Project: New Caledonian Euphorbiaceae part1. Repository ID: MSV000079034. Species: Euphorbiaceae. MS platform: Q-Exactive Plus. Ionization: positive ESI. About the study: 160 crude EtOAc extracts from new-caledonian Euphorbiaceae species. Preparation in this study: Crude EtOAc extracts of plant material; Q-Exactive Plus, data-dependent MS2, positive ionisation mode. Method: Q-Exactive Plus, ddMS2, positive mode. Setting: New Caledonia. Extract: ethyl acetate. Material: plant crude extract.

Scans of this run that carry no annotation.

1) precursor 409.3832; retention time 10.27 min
69.0704:207
81.0703:505
95.0859:1000
107.0858:236
109.1014:686
121.1012:325
123.1169:406
133.1013:146
135.1167:264
137.1324:523
147.1166:145
149.1324:300
163.1477:163
191.1791:145

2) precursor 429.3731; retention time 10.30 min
57.0706:167
71.0861:122
81.0703:55
85.1017:80
95.0859:62
149.0961:90
163.1116:151
164.0832:86
165.0909:1000
166.0942:53
175.1117:56
177.0910:117
191.1065:118
205.1222:139

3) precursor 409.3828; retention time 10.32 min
69.0705:181
81.0704:519
95.0860:1000
107.0858:216
109.1015:530
111.1171:158
121.1013:322
123.1170:373
135.1169:246
137.1325:665
147.1167:143
149.1326:286
231.2108:283
271.2421:157

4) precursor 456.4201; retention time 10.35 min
60.0450:134
71.0861:40
81.0703:186
93.0702:64
95.0856:57
107.0858:53
109.1014:44
133.1016:31
135.1170:33
147.1171:31
149.1326:35
206.0635:36
397.3827:36
456.4205:1000

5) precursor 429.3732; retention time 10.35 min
57.0705:160
71.0860:146
81.0702:59
85.1016:80
95.0858:61
149.0959:100
163.1116:142
164.0830:81
165.0908:1000
166.0941:54
177.0907:125
191.1064:121
205.1219:141
219.1375:56

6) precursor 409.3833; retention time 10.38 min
69.0704:200
81.0703:537
95.0858:1000
107.0858:242
109.1013:685
121.1012:349
123.1169:419
135.1167:279
137.1323:697
147.1164:182
149.1323:326
161.1320:139
163.1479:190
231.2106:224

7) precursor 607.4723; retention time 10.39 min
81.0704:70
95.0858:31
323.1630:185
341.1733:85
469.3663:51
546.4445:132
547.4449:58
589.4604:1000
590.4652:258
607.4720:561

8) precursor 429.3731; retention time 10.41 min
57.0706:175
71.0861:140
85.1017:82
95.0860:72
149.0961:95
163.1117:157
164.0832:84
165.0910:1000
166.0944:59
175.1117:59
177.0910:125
191.1066:126
205.1223:134
219.1379:63

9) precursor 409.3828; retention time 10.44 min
69.0702:186
81.0703:494
95.0857:1000
107.0855:199
109.1012:731
121.1011:346
123.1167:465
133.1011:142
135.1166:245
137.1322:522
147.1168:166
149.1322:329
163.1478:216
231.2102:169

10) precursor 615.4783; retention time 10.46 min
81.0705:31
95.0860:33
189.0884:195
205.0829:32
207.0988:1000

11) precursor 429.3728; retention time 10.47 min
57.0705:152
71.0861:132
85.1016:71
95.0859:58
149.0960:87
163.1116:141
164.0831:257
165.0909:1000
166.0944:45
175.1116:52
177.0909:118
191.1064:110
205.1222:176
219.1376:54

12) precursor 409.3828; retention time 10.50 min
69.0704:206
81.0702:518
95.0858:1000
107.0857:313
109.1013:774
121.1011:345
123.1168:409
135.1167:325
137.1323:589
147.1168:174
149.1322:349
161.1325:157
163.1476:212
231.2105:160

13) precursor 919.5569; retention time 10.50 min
475.2094:308
477.2700:488
491.2441:1000
492.2458:265
503.2471:362
504.2538:214
505.2603:250
506.2660:237
518.2295:378
519.2788:571
531.2381:200
535.2645:415
563.2653:744
564.2734:193

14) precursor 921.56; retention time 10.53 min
478.2747:455
491.2439:659
492.2475:1000
493.2501:288
503.2437:273
504.2506:403
506.2669:280
507.2741:304
518.2292:294
520.2833:601
535.2747:304
536.2654:375
563.2651:389
564.2686:719

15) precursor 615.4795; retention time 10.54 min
189.0889:98
205.0835:127
206.0868:47
207.0994:1000
208.1022:42

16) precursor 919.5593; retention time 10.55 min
420.2321:227
475.2125:333
477.2722:528
491.2457:1000
492.2498:264
503.2467:420
505.2643:214
506.2683:246
518.2318:420
519.2814:640
531.2404:231
535.2663:416
549.2501:191
563.2672:772

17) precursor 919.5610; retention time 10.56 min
475.2128:280
477.2743:469
491.2469:1000
492.2506:553
503.2479:372
504.2541:264
505.2637:253
506.2706:258
518.2328:413
519.2874:553
520.2846:347
535.2800:473
563.2689:679
564.2719:424

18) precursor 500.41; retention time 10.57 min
69.0705:482
81.0703:473
95.0860:287
107.0859:313
108.0811:417
121.1012:305
133.1010:315
150.1276:1000
204.1747:816
205.1781:329
424.3566:240
468.3837:266
482.3982:369
500.4128:397

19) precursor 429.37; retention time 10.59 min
57.0709:152
71.0865:108
81.0709:65
85.1022:67
95.0865:58
149.0969:95
163.1127:129
164.0842:114
165.0919:1000
177.0919:111
191.1077:109
204.1757:141
205.1235:122
219.1390:58

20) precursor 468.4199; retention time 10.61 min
67.0547:196
69.0704:683
81.0703:1000
84.0812:790
93.0702:239
95.0859:560
107.0858:331
109.1013:320
121.1014:203
123.1168:176
135.1167:214
152.1434:141
450.4091:163
468.4211:537

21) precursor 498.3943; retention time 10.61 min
64.0182:171
69.0704:168
81.0703:227
93.0704:133
95.0858:186
119.0856:137
121.1014:220
190.1591:159
204.1746:1000
272.2372:256
274.2163:196
466.3678:253
480.3834:354
498.3942:561

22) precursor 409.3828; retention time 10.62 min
69.0704:226
81.0703:545
93.0702:150
95.0859:1000
107.0857:248
109.1014:703
121.1013:286
123.1169:394
135.1169:305
137.1323:375
147.1165:153
149.1326:339
163.1480:219
191.1796:142

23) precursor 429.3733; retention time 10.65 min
57.0706:173
71.0862:143
81.0703:71
85.1017:66
95.0859:66
149.0961:92
163.1117:148
164.0831:111
165.0910:1000
166.0946:60
177.0911:131
191.1065:123
205.1224:133
219.1378:62

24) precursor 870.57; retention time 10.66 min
459.2174:153
460.2242:59
492.2516:34
519.2385:79
531.2393:45
532.2464:37
533.2548:1000
592.2678:363
593.2757:620

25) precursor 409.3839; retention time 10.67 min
69.0706:205
81.0703:569
95.0859:1000
107.0858:196
109.1015:744
111.1171:154
121.1014:264
123.1169:395
135.1169:232
137.1325:475
149.1324:318
163.1480:209
191.1794:148
231.2108:152

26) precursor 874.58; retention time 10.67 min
63.9631:58
459.2184:71
460.2213:156
461.2267:160
462.2312:82
533.2549:325
534.2579:1000
535.2609:961
536.2642:224
592.2675:60
593.2726:424
594.2770:840
595.2811:750
596.2842:177

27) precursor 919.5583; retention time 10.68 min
420.2299:318
452.2193:208
475.2120:426
477.2649:192
491.2439:603
503.2443:585
518.2305:1000
519.2723:292
521.2151:192
531.2394:322
535.2361:430
549.2488:245
563.2654:604
651.2799:313

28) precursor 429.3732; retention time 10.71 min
57.0706:167
71.0862:136
81.0704:54
85.1017:71
95.0860:66
149.0962:83
163.1117:135
164.0835:91
165.0911:1000
166.0942:50
175.1116:53
177.0912:125
191.1068:129
205.1224:125

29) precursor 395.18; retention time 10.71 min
57.0706:53
69.0705:38
81.0703:40
95.0859:44
96.0810:35
98.0969:1000
145.1013:42
147.1170:50
159.1170:31
182.1542:176
311.1176:525
312.1199:69

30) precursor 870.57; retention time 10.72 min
459.2177:147
460.2247:62
461.2326:30
492.2523:35
519.2386:77
531.2393:42
532.2455:36
533.2551:1000
592.2682:361
593.2761:616

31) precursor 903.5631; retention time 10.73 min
459.2172:257
460.2253:1000
461.2311:286
473.2333:177
492.2523:666
505.2208:291
519.2390:611
520.2447:311
533.2556:224
547.2761:191
593.2762:177
635.2867:197
825.5319:453
826.5355:175

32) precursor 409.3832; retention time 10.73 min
69.0703:195
81.0704:512
95.0859:1000
107.0858:262
109.1014:820
121.1014:310
123.1168:383
135.1167:258
137.1324:408
149.1323:371
161.1321:131
163.1480:260
191.1796:141
203.1794:157

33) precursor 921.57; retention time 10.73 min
477.2673:156
485.2339:158
486.2404:205
504.2489:239
514.2319:168
515.2416:219
516.2470:256
531.2392:527
532.2429:1000
533.2454:310
559.2356:221
560.2374:424
591.2604:166
592.2632:417

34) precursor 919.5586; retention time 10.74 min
476.2611:145
485.2340:217
503.2444:246
504.2516:139
513.2293:160
515.2449:307
531.2396:1000
532.2429:223
541.2228:92
559.2342:519
560.2373:120
591.2607:454
592.2643:104
659.2857:121

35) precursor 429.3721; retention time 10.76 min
57.0706:177
71.0860:135
85.1016:75
95.0859:67
149.0959:103
163.1116:157
164.0833:101
165.0908:1000
175.1118:60
177.0908:126
191.1064:134
205.1221:132
219.1377:56
311.2937:57

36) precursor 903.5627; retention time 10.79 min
459.2173:247
460.2256:1000
461.2305:276
473.2350:128
492.2522:672
505.2207:321
519.2388:622
520.2444:302
533.2554:206
547.2720:218
593.2762:173
606.2843:132
635.2860:222
825.5320:205

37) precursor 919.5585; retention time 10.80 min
476.2588:198
485.2338:221
503.2445:305
504.2513:156
513.2290:138
515.2441:268
531.2394:1000
532.2429:220
541.2236:83
559.2342:490
560.2370:115
591.2603:471
592.2642:113
659.2868:104

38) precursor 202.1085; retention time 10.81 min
68.0500:31
79.0296:43
93.0450:51
120.0557:161
121.0639:44
134.0713:34
161.0819:1000
162.0867:48
179.0923:62
202.1090:113

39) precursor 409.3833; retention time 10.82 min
63.9565:267
69.0705:220
81.0704:515
95.0859:1000
107.0856:194
109.1014:704
121.1013:335
123.1168:294
133.1012:137
135.1170:257
137.1325:573
149.1325:292
163.1480:151
191.1797:164

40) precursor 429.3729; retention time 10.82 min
57.0705:172
69.0704:57
71.0860:156
81.0703:63
85.1016:85
95.0859:64
149.0960:104
163.1113:151
164.0828:100
165.0907:1000
166.0941:61
177.0909:111
191.1062:132
205.1222:129

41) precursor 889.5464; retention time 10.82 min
69.0704:48
477.1852:43
487.2121:128
505.2219:148
515.2051:62
517.2227:153
533.2171:1000
534.2178:192
551.2274:69
561.2122:223
562.2167:56
593.2381:166
594.2404:46
611.2484:48

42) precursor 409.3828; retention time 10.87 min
69.0704:226
81.0703:473
95.0859:1000
107.0858:258
109.1014:745
121.1012:342
123.1168:436
135.1165:235
137.1324:554
147.1169:166
149.1325:304
161.1314:167
163.1484:167
231.2105:180

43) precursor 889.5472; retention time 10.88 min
69.0704:47
477.1859:45
487.2122:135
505.2233:157
515.2067:48
517.2232:154
523.2377:45
533.2180:1000
534.2209:203
551.2277:69
561.2133:216
562.2170:44
593.2390:172
611.2493:51

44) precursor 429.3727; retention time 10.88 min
57.0705:142
71.0861:109
85.1015:59
95.0858:52
149.0958:83
163.1115:122
164.0830:141
165.0909:1000
166.0941:87
175.1117:47
177.0908:97
191.1065:125
205.1222:108
311.2935:49

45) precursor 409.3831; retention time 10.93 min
63.9013:208
63.9051:196
69.0705:179
81.0703:452
95.0858:1000
107.0855:225
109.1013:641
111.1169:155
121.1015:314
123.1168:403
135.1168:245
137.1324:477
149.1322:333
163.1479:162

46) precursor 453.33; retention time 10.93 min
187.0364:415
208.8822:230
226.8934:244
285.8151:254
291.8052:151
308.8069:726
309.8138:106
318.7916:1000
325.8100:249
326.8190:187
336.8027:875
363.7889:176
381.7995:127
453.3330:215

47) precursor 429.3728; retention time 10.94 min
57.0706:190
71.0861:135
81.0704:66
85.1017:73
95.0858:62
149.0959:97
163.1117:134
164.0830:95
165.0909:1000
166.0942:54
177.0907:118
191.1064:128
205.1225:116
311.2934:64

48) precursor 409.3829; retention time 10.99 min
69.0704:200
81.0704:708
83.0859:142
95.0859:1000
107.0857:272
109.1014:774
121.1012:301
123.1169:443
135.1166:300
137.1324:593
147.1165:196
149.1325:357
163.1478:260
409.3811:131

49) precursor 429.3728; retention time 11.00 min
57.0706:143
71.0860:116
81.0704:56
85.1016:68
95.0860:53
149.0959:96
163.1114:144
164.0829:81
165.0909:1000
166.0939:63
177.0909:98
191.1064:125
205.1221:140
311.2947:63
